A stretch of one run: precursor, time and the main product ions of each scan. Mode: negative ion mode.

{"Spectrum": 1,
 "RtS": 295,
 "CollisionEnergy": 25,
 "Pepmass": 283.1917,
 "mzs": [90.434, 97.475, 97.481, 100.740, 131.204, 163.746, 283.193],
 "intensities": [36, 41, 64, 36, 39, 34, 100]}

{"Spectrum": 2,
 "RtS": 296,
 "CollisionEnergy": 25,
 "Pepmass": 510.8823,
 "mzs": [75.813, 95.724, 97.479, 102.955, 111.531, 126.723, 180.806, 190.541, 341.330],
 "intensities": [33, 43, 59, 100, 35, 33, 39, 34, 41]}

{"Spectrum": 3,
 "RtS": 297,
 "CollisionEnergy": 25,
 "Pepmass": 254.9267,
 "mzs": [131.868, 186.940],
 "intensities": [12, 100]}

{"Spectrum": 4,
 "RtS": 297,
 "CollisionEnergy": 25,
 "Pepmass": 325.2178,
 "mzs": [78.604, 97.479, 325.217],
 "intensities": [12, 21, 100]}

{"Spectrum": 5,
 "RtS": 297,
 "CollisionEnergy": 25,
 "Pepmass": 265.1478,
 "mzs": [88.724, 88.729, 96.958, 97.476, 115.431, 182.920, 265.148],
 "intensities": [12, 12, 14, 12, 10, 11, 100]}

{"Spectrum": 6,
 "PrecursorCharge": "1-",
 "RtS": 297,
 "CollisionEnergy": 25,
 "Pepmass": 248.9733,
 "mzs": [112.984, 248.973],
 "intensities": [1, 100]}

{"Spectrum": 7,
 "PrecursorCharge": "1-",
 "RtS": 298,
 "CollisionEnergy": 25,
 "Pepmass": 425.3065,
 "mzs": [117.098, 190.988, 341.805, 368.235],
 "intensities": [8, 8, 9, 100]}

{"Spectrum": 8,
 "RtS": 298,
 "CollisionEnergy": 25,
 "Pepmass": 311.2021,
 "mzs": [146.961, 149.097, 174.955],
 "intensities": [11, 7, 100]}

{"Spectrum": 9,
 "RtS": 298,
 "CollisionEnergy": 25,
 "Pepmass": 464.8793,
 "mzs": [122.028, 135.035, 336.661, 385.728],
 "intensities": [83, 93, 89, 100]}

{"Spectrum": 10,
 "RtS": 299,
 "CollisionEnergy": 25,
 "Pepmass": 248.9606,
 "mzs": [112.984],
 "intensities": [100]}

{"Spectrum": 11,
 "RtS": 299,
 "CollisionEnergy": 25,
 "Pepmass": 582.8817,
 "mzs": [111.976, 174.956, 242.945, 315.139, 449.454, 562.053],
 "intensities": [36, 55, 100, 46, 43, 48]}

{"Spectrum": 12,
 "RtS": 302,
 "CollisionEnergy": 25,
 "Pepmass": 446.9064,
 "mzs": [80.559, 97.479, 112.344, 154.381, 174.955, 242.943, 274.375],
 "intensities": [17, 24, 17, 18, 100, 59, 17]}

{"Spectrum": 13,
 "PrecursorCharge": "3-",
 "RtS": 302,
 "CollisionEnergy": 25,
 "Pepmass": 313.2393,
 "mzs": [75.007, 77.311, 80.128, 87.854, 88.492, 114.935, 139.117, 183.939, 208.679, 212.943, 244.896, 313.239, 469.183, 576.532],
 "intensities": [100, 32, 30, 30, 29, 67, 34, 31, 32, 31, 42, 73, 30, 94]}

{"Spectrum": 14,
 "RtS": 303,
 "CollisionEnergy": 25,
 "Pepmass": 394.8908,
 "mzs": [84.381, 97.477, 130.761, 141.725, 146.938, 162.098, 190.928],
 "intensities": [33, 43, 34, 35, 60, 42, 100]}

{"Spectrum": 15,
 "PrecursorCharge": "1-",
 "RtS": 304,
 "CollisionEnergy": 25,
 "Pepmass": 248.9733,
 "mzs": [112.984, 248.973],
 "intensities": [1, 100]}

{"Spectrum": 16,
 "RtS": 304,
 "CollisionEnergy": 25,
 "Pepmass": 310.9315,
 "mzs": [138.934, 146.960, 174.955, 181.802, 185.138, 252.271, 263.815],
 "intensities": [6, 13, 100, 6, 6, 5, 6]}

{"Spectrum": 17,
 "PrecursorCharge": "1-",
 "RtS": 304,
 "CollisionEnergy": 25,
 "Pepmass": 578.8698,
 "mzs": [97.475, 97.481, 102.955, 129.221, 149.207, 153.466, 157.209, 207.639, 294.989],
 "intensities": [86, 94, 100, 60, 59, 55, 67, 78, 62]}

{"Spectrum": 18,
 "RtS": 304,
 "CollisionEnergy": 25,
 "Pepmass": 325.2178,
 "mzs": [125.974, 171.928, 285.860, 325.217],
 "intensities": [9, 9, 9, 100]}

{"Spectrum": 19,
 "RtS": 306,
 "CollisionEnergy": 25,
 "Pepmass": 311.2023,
 "mzs": [149.096, 174.955, 259.015, 311.199],
 "intensities": [15, 100, 8, 87]}

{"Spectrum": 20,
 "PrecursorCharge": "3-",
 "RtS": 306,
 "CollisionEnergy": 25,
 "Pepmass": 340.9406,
 "mzs": [80.415, 85.830, 89.935, 90.927, 97.480, 100.917, 103.496, 115.919, 121.276, 158.975, 222.840, 297.243, 336.848, 337.282, 514.375, 576.714],
 "intensities": [27, 24, 23, 30, 28, 28, 24, 32, 25, 60, 100, 68, 23, 25, 23, 89]}

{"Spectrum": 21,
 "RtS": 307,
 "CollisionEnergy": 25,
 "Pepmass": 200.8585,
 "mzs": [75.007, 99.924, 115.919, 139.112, 183.102, 200.859],
 "intensities": [18, 19, 14, 55, 19, 100]}

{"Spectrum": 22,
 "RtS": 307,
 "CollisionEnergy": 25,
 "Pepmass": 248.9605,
 "mzs": [112.984],
 "intensities": [100]}

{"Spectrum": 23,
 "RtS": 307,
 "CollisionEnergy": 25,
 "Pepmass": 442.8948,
 "mzs": [77.998, 97.475, 97.480, 102.955, 110.567, 110.609, 113.721, 120.598, 138.452, 145.203, 275.241],
 "intensities": [29, 36, 56, 100, 29, 29, 28, 26, 43, 28, 36]}

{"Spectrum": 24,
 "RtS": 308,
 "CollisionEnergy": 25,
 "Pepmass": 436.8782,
 "mzs": [164.926, 174.956, 189.189, 194.166, 223.232, 298.225, 397.331],
 "intensities": [100, 71, 48, 61, 53, 49, 55]}

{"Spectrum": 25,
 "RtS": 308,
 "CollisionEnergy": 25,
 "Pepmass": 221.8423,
 "mzs": [100.881, 161.892, 221.842],
 "intensities": [8, 10, 100]}

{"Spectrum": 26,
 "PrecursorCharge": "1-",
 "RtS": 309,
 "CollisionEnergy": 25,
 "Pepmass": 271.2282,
 "mzs": [84.940, 91.038, 108.859, 115.141, 240.126, 271.227],
 "intensities": [12, 15, 12, 12, 12, 100]}

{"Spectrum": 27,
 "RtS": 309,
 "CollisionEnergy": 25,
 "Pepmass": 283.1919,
 "mzs": [123.972, 215.966, 283.193],
 "intensities": [39, 36, 100]}

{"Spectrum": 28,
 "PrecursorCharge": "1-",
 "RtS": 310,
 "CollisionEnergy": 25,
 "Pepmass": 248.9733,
 "mzs": [112.984, 248.973],
 "intensities": [1, 100]}

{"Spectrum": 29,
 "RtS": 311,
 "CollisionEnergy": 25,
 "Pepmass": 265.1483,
 "mzs": [79.292, 96.958, 97.479, 109.522, 160.163, 210.344, 265.148],
 "intensities": [10, 15, 18, 11, 11, 11, 100]}

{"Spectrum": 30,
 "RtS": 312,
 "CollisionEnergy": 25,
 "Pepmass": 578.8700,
 "mzs": [117.067, 119.933, 137.064, 202.772, 248.063],
 "intensities": [100, 90, 92, 92, 95]}

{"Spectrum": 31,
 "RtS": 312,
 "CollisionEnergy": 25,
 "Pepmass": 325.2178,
 "mzs": [109.844, 109.946, 133.982, 283.329, 325.217],
 "intensities": [9, 10, 10, 9, 100]}

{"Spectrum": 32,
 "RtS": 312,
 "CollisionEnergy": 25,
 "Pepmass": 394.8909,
 "mzs": [84.705, 85.851, 97.479, 124.643, 146.938, 163.915, 190.928],
 "intensities": [32, 29, 100, 32, 39, 28, 75]}

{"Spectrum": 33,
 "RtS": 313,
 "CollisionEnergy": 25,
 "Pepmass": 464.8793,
 "mzs": [84.248, 97.480, 118.714, 128.400, 153.163, 213.554, 244.884, 269.579],
 "intensities": [60, 100, 74, 49, 48, 53, 61, 58]}

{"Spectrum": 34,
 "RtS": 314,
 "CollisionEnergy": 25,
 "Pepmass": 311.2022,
 "mzs": [93.066, 149.097, 159.823, 174.955, 273.285, 311.198],
 "intensities": [5, 6, 6, 100, 6, 65]}

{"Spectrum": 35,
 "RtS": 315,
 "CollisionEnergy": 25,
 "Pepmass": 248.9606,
 "mzs": [112.984],
 "intensities": [100]}

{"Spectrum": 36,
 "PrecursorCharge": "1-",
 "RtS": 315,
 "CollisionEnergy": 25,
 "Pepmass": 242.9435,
 "mzs": [146.960, 162.109, 174.955, 225.149],
 "intensities": [26, 3, 100, 6]}

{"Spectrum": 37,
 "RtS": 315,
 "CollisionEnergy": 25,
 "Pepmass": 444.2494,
 "mzs": [81.991, 126.134, 332.373, 359.154, 360.155, 420.195, 428.217, 444.251],
 "intensities": [10, 12, 13, 15, 100, 14, 68, 20]}

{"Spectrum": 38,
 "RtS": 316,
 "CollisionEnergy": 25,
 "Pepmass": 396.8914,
 "mzs": [99.127, 102.932, 112.103, 146.923, 192.928, 249.104, 252.102, 305.785],
 "intensities": [22, 25, 24, 100, 46, 23, 29, 24]}

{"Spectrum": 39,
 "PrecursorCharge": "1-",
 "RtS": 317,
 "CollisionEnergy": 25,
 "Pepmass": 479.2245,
 "mzs": [156.102, 167.100, 332.902, 339.004, 434.867, 451.918, 464.888],
 "intensities": [68, 63, 75, 74, 100, 82, 74]}

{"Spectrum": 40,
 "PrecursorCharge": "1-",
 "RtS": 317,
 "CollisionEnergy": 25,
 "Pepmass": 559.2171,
 "mzs": [283.758, 318.017, 420.387, 559.218],
 "intensities": [13, 13, 14, 100]}

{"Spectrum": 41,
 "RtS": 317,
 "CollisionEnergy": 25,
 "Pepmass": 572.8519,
 "mzs": [95.347, 97.479, 109.028, 154.464, 257.504, 342.038],
 "intensities": [19, 100, 21, 18, 22, 19]}

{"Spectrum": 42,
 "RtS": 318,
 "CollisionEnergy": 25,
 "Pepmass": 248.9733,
 "mzs": [112.984, 248.973],
 "intensities": [1, 100]}

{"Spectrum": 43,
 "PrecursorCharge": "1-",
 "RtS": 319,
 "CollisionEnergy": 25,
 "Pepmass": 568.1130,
 "mzs": [76.425, 97.480, 110.175, 341.455, 477.859, 568.114],
 "intensities": [9, 37, 9, 11, 14, 100]}

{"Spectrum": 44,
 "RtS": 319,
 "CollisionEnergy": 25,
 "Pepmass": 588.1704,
 "mzs": [191.247, 437.341, 470.324, 530.168, 543.175, 588.174],
 "intensities": [26, 26, 26, 36, 100, 36]}

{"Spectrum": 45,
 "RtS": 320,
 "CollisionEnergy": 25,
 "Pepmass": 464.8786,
 "mzs": [76.595, 97.476, 97.482, 101.764, 105.298, 106.786, 106.848, 133.800, 192.928, 258.784],
 "intensities": [32, 100, 47, 24, 25, 27, 24, 25, 30, 29]}

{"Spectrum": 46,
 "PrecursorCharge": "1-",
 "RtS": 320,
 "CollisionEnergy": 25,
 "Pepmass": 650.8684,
 "mzs": [96.003, 174.955, 233.908, 242.943, 310.932, 535.006, 570.967],
 "intensities": [22, 79, 22, 100, 48, 23, 30]}

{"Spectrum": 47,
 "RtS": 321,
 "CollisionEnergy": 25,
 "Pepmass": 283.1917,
 "mzs": [230.258, 283.191],
 "intensities": [29, 100]}

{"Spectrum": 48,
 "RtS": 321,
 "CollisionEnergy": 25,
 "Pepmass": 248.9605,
 "mzs": [112.984],
 "intensities": [100]}

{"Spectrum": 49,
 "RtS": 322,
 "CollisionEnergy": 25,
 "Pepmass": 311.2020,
 "mzs": [99.923, 106.043, 149.096, 174.955, 278.047, 311.199],
 "intensities": [5, 6, 17, 100, 5, 68]}

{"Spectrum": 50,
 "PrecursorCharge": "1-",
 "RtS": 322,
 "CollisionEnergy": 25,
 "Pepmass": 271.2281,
 "mzs": [130.945, 138.125, 271.228],
 "intensities": [12, 13, 100]}

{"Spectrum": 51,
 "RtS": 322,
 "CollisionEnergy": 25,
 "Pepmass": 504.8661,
 "mzs": [164.927, 174.955, 232.915, 485.017],
 "intensities": [88, 100, 52, 42]}

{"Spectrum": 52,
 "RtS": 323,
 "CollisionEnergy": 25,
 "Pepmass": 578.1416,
 "mzs": [151.095, 384.901, 447.995, 533.140, 578.140],
 "intensities": [14, 14, 13, 100, 27]}

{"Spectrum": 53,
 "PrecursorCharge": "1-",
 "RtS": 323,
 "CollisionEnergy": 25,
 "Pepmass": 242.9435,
 "mzs": [125.110, 146.961, 174.955, 225.149],
 "intensities": [4, 28, 100, 9]}

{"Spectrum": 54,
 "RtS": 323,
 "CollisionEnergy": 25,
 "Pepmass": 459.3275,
 "mzs": [78.989, 79.090, 254.918, 459.327],
 "intensities": [8, 8, 10, 100]}

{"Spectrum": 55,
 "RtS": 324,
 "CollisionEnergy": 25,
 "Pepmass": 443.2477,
 "mzs": [89.910, 102.955, 112.985, 333.169, 359.154, 422.228, 427.216],
 "intensities": [22, 69, 18, 17, 100, 21, 69]}

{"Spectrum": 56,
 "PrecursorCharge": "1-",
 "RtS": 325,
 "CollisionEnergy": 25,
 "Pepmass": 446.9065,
 "mzs": [77.304, 81.690, 86.194, 97.477, 106.049, 127.370, 174.955, 242.944, 265.426],
 "intensities": [8, 7, 9, 11, 8, 8, 100, 35, 8]}

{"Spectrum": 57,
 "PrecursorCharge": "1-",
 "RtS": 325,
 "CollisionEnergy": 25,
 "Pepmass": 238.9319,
 "mzs": [102.955, 112.984, 194.905, 195.139],
 "intensities": [100, 22, 11, 19]}

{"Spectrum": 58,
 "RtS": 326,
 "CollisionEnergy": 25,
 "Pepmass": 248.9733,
 "mzs": [112.984, 248.973],
 "intensities": [1, 100]}

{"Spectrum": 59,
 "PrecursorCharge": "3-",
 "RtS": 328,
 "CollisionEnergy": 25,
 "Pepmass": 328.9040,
 "mzs": [90.932, 97.479, 100.906, 102.569, 139.374, 146.922, 192.928, 233.546, 424.585, 464.610, 552.746, 576.481, 576.563],
 "intensities": [38, 44, 23, 35, 29, 70, 66, 25, 29, 25, 27, 100, 39]}

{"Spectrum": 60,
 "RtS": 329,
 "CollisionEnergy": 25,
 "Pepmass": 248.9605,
 "mzs": [112.984],
 "intensities": [100]}

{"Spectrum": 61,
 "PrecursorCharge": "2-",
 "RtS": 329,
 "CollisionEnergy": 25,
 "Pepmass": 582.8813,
 "mzs": [78.837, 81.218, 95.173, 97.477, 97.483, 114.402, 130.082, 174.956, 180.549, 242.944, 300.905, 311.519, 330.537, 602.077, 701.713],
 "intensities": [23, 25, 27, 100, 31, 29, 26, 50, 25, 59, 29, 23, 30, 29, 27]}

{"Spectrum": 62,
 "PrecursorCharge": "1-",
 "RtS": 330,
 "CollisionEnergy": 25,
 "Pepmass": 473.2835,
 "mzs": [80.033, 120.053, 473.282],
 "intensities": [3, 4, 100]}

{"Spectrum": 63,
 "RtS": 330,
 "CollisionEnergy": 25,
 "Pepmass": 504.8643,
 "mzs": [164.927, 454.350, 481.758],
 "intensities": [100, 57, 52]}

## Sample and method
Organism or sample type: Homo sapiens
MS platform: Thermo Q Exactive Orbitrap
Sample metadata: blank or medium control
Sample: method: negative ion mode; extract: methanol-chloroform lipid extraction; material: renal cancer cells; genotype: control shRNA (shNC); strain: RCC4; medium: DMEM with 10% fetal bovine serum
Data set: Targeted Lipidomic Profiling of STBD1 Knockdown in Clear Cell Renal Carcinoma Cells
